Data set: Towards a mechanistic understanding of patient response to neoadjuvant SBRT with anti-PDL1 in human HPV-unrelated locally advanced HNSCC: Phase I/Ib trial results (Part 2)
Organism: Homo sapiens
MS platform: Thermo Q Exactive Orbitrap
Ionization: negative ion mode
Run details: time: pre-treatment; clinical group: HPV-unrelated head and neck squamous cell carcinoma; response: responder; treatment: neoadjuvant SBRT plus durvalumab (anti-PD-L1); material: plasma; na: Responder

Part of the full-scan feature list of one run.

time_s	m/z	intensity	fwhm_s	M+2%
102	101.034	4.8e4	52	-
102	157.011	1.7e4	7	-
102	128.045	1.2e4	27	-
102	178.948	9.0e3	6	-
102	75.027	4.9e3	3	-
102	171.040	4.8e3	4	-
102	154.995	4.6e3	4	-
102	146.960	1.3e5	13	-
102	102.955	7.0e4	19	-
102	172.993	6.8e4	7	-
102	187.009	3.3e4	9	-
102	90.932	2.4e4	43	-
102	174.991	1.5e4	49	-
102	196.910	1.4e4	27	-
102	136.931	1.3e4	12	-
102	189.974	1.3e4	4	-
102	142.995	1.0e4	7	-
102	171.001	8.3e3	10	-
102	210.900	7.8e3	42	-
102	218.982	6.4e3	5	-
102	261.914	5.9e3	5	-
102	129.974	5.8e3	4	-
102	130.094	5.0e3	5	-
102	166.923	1.0e4	7	-
102	166.899	7.8e3	44	-
102	226.965	6.8e3	7	-
103	131.070	5.9e4	2	-
103	134.046	3.1e4	2	-
103	95.024	1.6e5	52	-
103	164.071	5.0e4	2	-
103	229.108	2.8e4	5	-
104	232.059	1.7e5	1	-
104	407.172	1.5e5	2	-
104	137.023	1.4e5	2	-
104	116.049	1.4e5	2	-
104	287.044	1.3e5	2	-
104	123.055	1.2e5	12	-
104	136.050	1.2e5	50	-
104	457.125	1.0e5	2	-
104	246.075	1.0e5	1	-
104	142.065	9.4e4	2	-
104	261.134	6.1e4	3	-
104	100.039	6.0e4	32	-
104	189.112	5.7e4	4	-
104	185.081	5.6e4	4	-
104	245.139	5.3e4	7	-
104	160.934	4.9e4	3	-
104	98.034	4.3e4	18	-
104	164.045	3.4e4	25	-
104	141.091	3.3e4	8	-
104	119.024	3.1e4	52	-
104	166.061	2.9e4	10	-
104	244.931	2.6e4	27	-
104	163.039	2.4e4	4	-
104	273.134	2.4e4	5	-
104	192.927	1.9e4	18	-
104	67.029	1.8e4	8	-
104	244.155	1.8e4	3	-
104	112.014	1.6e4	17	-
104	110.035	1.5e5	22	-
104	190.948	1.5e5	1	-
104	301.653	1.5e5	1	-
104	257.139	1.4e5	4	-
104	335.649	8.7e4	1	-
104	318.655	8.1e4	2	-
104	541.266	7.6e4	2	-
104	243.124	7.6e4	2	-
104	105.044	7.6e4	12	-
104	179.056	5.0e4	2	-
104	227.092	4.9e4	2	-
104	133.039	3.2e4	5	-
104	92.973	3.1e4	21	-
104	241.108	3.0e4	3	-
104	156.066	2.8e4	5	-
104	127.039	2.8e4	13	-
104	94.028	2.7e4	10	-
104	99.007	2.5e4	18	-
104	127.075	2.5e4	12	-
104	141.054	2.1e4	10	-
104	201.077	2.1e4	4	-
104	259.118	2.0e4	2	-
104	181.086	1.8e4	8	-
104	113.059	1.8e4	7	-
105	262.620	1.6e5	1	-
105	326.644	1.6e5	1	-
105	155.070	7.8e4	2	-
105	306.119	6.9e4	1	-
105	539.249	6.9e4	4	-
105	646.321	6.2e4	1	-
105	302.661	6.2e4	1	-
105	328.153	6.1e4	1	-
105	525.270	5.5e4	1	-
105	609.312	4.9e4	1	-
105	375.145	4.4e4	2	-
105	393.192	4.0e4	2	-
105	303.145	3.9e4	1	-
105	248.973	3.7e4	3	-
105	135.055	3.2e4	4	-
105	294.812	3.0e4	20	-
105	142.050	2.6e4	16	-
105	111.055	2.4e4	11	-
105	379.176	2.3e4	3	-
105	141.066	2.2e4	4	-
105	142.040	1.5e4	4	-
105	377.161	1.4e5	3	-
105	479.203	1.4e5	1	-
105	258.171	7.3e4	3	-
105	171.138	6.7e4	28	-
105	197.081	4.9e4	3	-
105	151.050	4.0e4	3	-
105	117.054	3.8e4	10	-
105	113.023	3.8e4	4	-
105	123.044	3.6e4	2	-
105	218.996	3.3e4	1	-
105	155.107	3.0e4	3	-
105	283.264	2.3e4	7	-
105	113.988	2.3e4	15	-
105	227.201	2.0e4	30	-
105	108.044	1.7e4	7	-
105	354.092	5.1e4	2	-
105	387.185	5.0e4	1	-
105	115.005	3.5e4	7	-
105	162.019	3.3e4	2	-
105	99.044	3.0e4	10	-
106	391.176	1.7e5	2	-
106	229.017	1.3e5	1	-
106	389.161	1.3e5	2	-
106	318.168	1.2e5	2	-
106	192.082	1.2e5	2	-
106	337.167	1.2e5	1	-
106	512.268	1.2e5	1	-
106	415.197	1.2e5	2	-
106	146.960	1.1e5	3	-
106	336.159	8.9e4	2	-
106	514.284	8.2e4	2	-
106	164.926	7.7e4	3	-
106	361.166	6.9e4	2	-
106	290.644	5.5e4	2	-
106	160.976	4.5e4	23	-
106	309.652	3.5e4	2	-
106	329.160	3.4e4	3	-
106	242.943	2.7e4	4	-
106	285.134	2.3e4	4	-
106	166.923	2.3e4	3	-
106	259.155	1.1e5	2	-
106	172.993	8.5e4	5	-
106	271.155	6.6e4	6	-
106	148.039	5.8e4	2	-
106	235.973	5.3e4	5	-
106	177.967	4.4e4	6	-
106	231.123	4.3e4	4	-
106	165.055	4.2e4	3	-
106	241.057	3.1e4	2	-
106	462.286	2.9e4	2	-
106	225.007	2.7e4	3	-
106	160.953	2.6e4	14	-
106	249.113	2.3e4	3	-
106	122.023	2.2e4	29	-
106	299.150	2.2e4	5	-
106	148.918	1.5e4	2	-
106	194.923	1.4e4	2	-
106	283.025	1.8e5	1	-
106	217.017	1.4e5	2	-
106	158.977	1.3e5	12	-
106	413.200	7.2e4	2	-
106	234.976	6.5e4	5	-
106	225.022	5.1e4	1	-
106	149.936	4.1e4	4	-
106	160.938	3.8e4	5	-
106	137.060	3.5e4	1	-
106	193.926	3.2e4	12	-
106	581.297	3.2e4	4	-
106	239.128	3.1e4	2	-
106	221.957	3.0e4	17	-
106	192.927	2.7e4	3	-
106	163.951	2.5e4	34	-
106	90.932	2.4e4	3	-
106	207.941	2.2e4	6	-
107	446.291	1.6e5	2	-
107	213.022	1.0e5	2	-
107	215.038	9.0e4	2	-
107	627.375	6.1e4	3	-
107	179.070	4.7e4	3	-
107	241.017	4.1e4	2	-
107	195.065	4.0e4	5	-
107	497.276	4.0e4	2	-
107	146.922	3.5e4	12	-
107	269.140	3.1e4	6	-
107	237.077	2.5e4	5	-
107	151.075	2.1e4	2	-
107	201.113	1.4e5	3	-
107	204.946	1.2e5	1	-
107	183.102	6.0e4	9	-
107	321.147	4.4e4	2	-
107	225.076	3.7e4	3	-
107	323.163	3.0e4	2	-
107	208.940	2.2e4	3	-
107	341.003	2.0e4	4	-
107	519.317	1.7e4	2	-
108	305.070	1.7e5	1	-
108	226.087	1.4e5	3	-
108	248.080	1.3e5	2	-
108	208.076	9.6e4	4	-
108	180.102	9.4e4	2	-
108	565.301	5.8e4	3	-
108	269.093	5.5e4	2	-
108	280.124	5.1e4	2	-
108	227.040	3.4e4	4	-
108	201.025	2.9e4	5	-
108	255.033	2.4e4	2	-
108	139.075	2.1e4	7	-
108	197.020	1.9e4	2	-
108	117.927	1.6e5	30	-
108	567.317	1.5e5	2	-
108	101.059	1.4e5	25	-
108	82.040	1.2e5	22	-
108	345.050	1.1e5	8	-
108	213.113	1.0e5	2	-
108	300.044	8.9e4	3	-
108	115.919	7.8e4	7	-
108	363.060	7.8e4	4	-
108	100.932	7.0e4	3	-
108	307.066	6.9e4	2	-
108	283.155	6.5e4	2	-
108	160.934	6.1e4	7	-
108	225.113	5.6e4	3	-
108	301.041	5.1e4	4	-
108	377.022	5.0e4	3	-
108	231.033	4.8e4	2	-
108	353.032	4.7e4	4	-
108	144.922	4.4e4	6	-
108	276.054	4.2e4	5	-
108	118.925	4.2e4	19	-
108	168.102	3.5e4	3	-
108	287.150	3.5e4	3	-
108	236.971	3.3e4	7	-
108	273.171	3.2e4	6	-
108	223.101	3.2e4	5	-
108	93.000	2.6e4	5	-
108	76.968	2.6e4	5	-
108	104.952	2.5e4	19	-
108	209.085	2.5e4	4	-
108	99.924	2.3e4	6	-
108	339.003	2.3e4	4	-
108	342.000	2.3e4	7	-
108	136.039	2.2e4	10	-
108	301.103	2.2e4	5	-
108	199.170	2.1e4	22	-
108	92.032	1.9e4	7	-
108	155.081	1.9e4	3	-
108	159.938	1.8e4	6	-
108	196.842	1.7e4	6	-
108	363.942	1.6e4	3	-
108	307.053	1.6e4	3	-
108	152.967	1.6e4	4	-
108	180.972	1.5e4	4	-
108	222.066	1.5e4	4	-
108	355.028	1.5e4	3	-
108	261.024	1.5e4	4	-
108	169.122	1.4e4	3	-
108	377.076	1.3e4	2	-
108	127.014	1.2e4	6	-
108	140.034	1.2e4	6	-
109	221.067	1.6e5	5	-
109	357.156	1.2e5	2	-
109	267.072	5.9e4	5	-
109	503.323	4.6e4	3	-
109	211.097	4.0e4	4	-
109	433.281	3.8e4	2	-
109	363.182	3.4e4	3	-
109	236.979	2.0e4	2	-
109	135.970	1.2e4	14	-
109	158.126	1.2e4	8	-
109	279.048	1.2e4	3	-
109	325.166	1.1e4	3	-
109	498.289	1.4e5	2	-
109	549.307	7.1e4	2	-
109	153.055	3.4e4	2	-
109	197.118	2.5e4	10	-
110	246.905	1.8e5	1	-
110	244.908	1.7e5	1	-
110	199.133	1.1e5	3	-
110	183.138	1.0e5	2	-
110	287.087	6.6e4	6	-
110	135.044	6.1e4	4	-
110	377.197	5.4e4	3	-
110	114.933	5.0e4	33	-
110	443.141	4.7e4	5	-
110	237.112	3.2e4	2	-
110	611.380	3.0e4	3	-
110	193.086	2.8e4	7	-
110	295.155	2.3e4	2	-
110	160.105	2.1e4	6	-
110	538.315	1.6e4	4	-
110	251.112	1.5e4	6	-
110	288.084	1.5e4	3	-
110	333.171	1.5e4	4	-
110	94.924	1.4e4	6	-
110	302.197	1.4e4	6	-
110	278.051	1.3e4	3	-
110	253.108	1.4e5	2	-
110	526.315	5.2e4	4	-
110	151.039	3.6e4	8	-
110	249.153	2.9e4	2	-
110	208.105	2.3e4	8	-
110	302.073	2.1e4	5	-
110	92.926	2.0e4	8	-
110	399.919	2.0e4	4	-
110	401.916	1.8e4	3	-
110	281.088	1.1e4	4	-
110	195.102	1.2e5	2	-
110	167.107	1.5e4	4	-
111	303.171	5.1e4	2	-
111	287.186	1.9e4	4	-
111	136.890	1.6e5	7	-
111	347.186	1.4e5	4	-
111	328.213	1.3e5	1	-
111	237.098	1.2e5	8	-
111	361.202	1.1e5	4	-
111	304.213	1.1e5	2	-
111	283.104	1.0e5	8	-
111	397.223	9.0e4	2	-
111	658.360	8.9e4	2	-
111	149.060	8.4e4	5	-
111	161.099	6.9e4	8	-
111	272.187	6.9e4	2	-
111	135.894	6.4e4	6	-
111	359.065	6.1e4	7	-
111	213.149	5.4e4	2	-
111	286.202	5.2e4	2	-
111	197.807	5.1e4	5	-
111	135.944	5.1e4	7	-
111	195.810	4.5e4	6	-
111	253.144	4.5e4	4	-
111	297.119	4.4e4	8	-
111	226.181	4.4e4	2	-
111	251.129	4.0e4	7	-
111	209.081	3.7e4	2	-
111	295.086	3.3e4	10	-
111	554.301	3.0e4	6	-
111	297.065	3.0e4	6	-
111	132.899	2.9e4	6	-
111	153.867	2.9e4	6	-
111	265.093	2.8e4	6	-
111	199.804	2.6e4	4	-
111	285.171	2.6e4	7	-
111	127.112	2.4e4	3	-
111	299.186	2.2e4	8	-
111	301.166	2.2e4	3	-
111	378.241	2.1e4	7	-
111	155.865	2.1e4	6	-
111	137.891	2.1e4	5	-
111	305.033	2.0e4	4	-
111	158.911	2.0e4	7	-
111	253.093	2.0e4	5	-
111	160.910	1.8e4	6	-
111	134.024	1.8e4	2	-
111	459.297	1.8e4	2	-
111	205.107	1.7e4	6	-
111	301.202	1.6e4	6	-
111	297.170	1.6e4	8	-
111	419.151	1.6e4	12	-
111	136.015	1.6e4	3	-
111	256.236	1.5e4	14	-
111	245.176	1.4e4	5	-
111	552.367	1.4e4	4	-
111	588.330	1.2e4	3	-
111	123.901	1.2e4	6	-
111	556.299	1.1e4	3	-
111	273.075	1.1e4	7	-
111	94.970	9.9e3	3	-
112	251.082	1.7e5	3	-
112	412.966	1.1e5	1	-
112	211.133	4.1e4	3	-
112	182.988	3.0e4	3	-
112	431.229	2.0e4	2	-
112	209.118	1.3e4	6	-
112	335.021	1.1e4	5	-
112	238.144	8.7e3	3	-
112	225.062	9.3e4	2	-
112	270.059	8.9e4	2	-
112	211.046	6.9e4	1	-
112	222.120	3.7e4	8	-
113	313.120	3.4e4	3	-
113	115.002	1.2e4	6	-
113	143.045	8.0e3	4	-
113	256.192	5.3e4	1	-
113	223.028	4.0e4	3	-
113	225.149	2.5e4	3	-
113	169.122	2.1e4	2	-
113	137.939	1.8e4	6	-
113	167.070	8.2e3	3	-
114	189.055	8.0e4	2	-
114	254.176	5.7e4	2	-
114	278.153	5.0e4	2	-
114	227.165	3.4e4	2	-
114	449.254	3.4e4	2	-
114	281.176	1.4e4	2	-
114	189.094	1.0e4	7	-
114	856.604	8.0e3	11	-
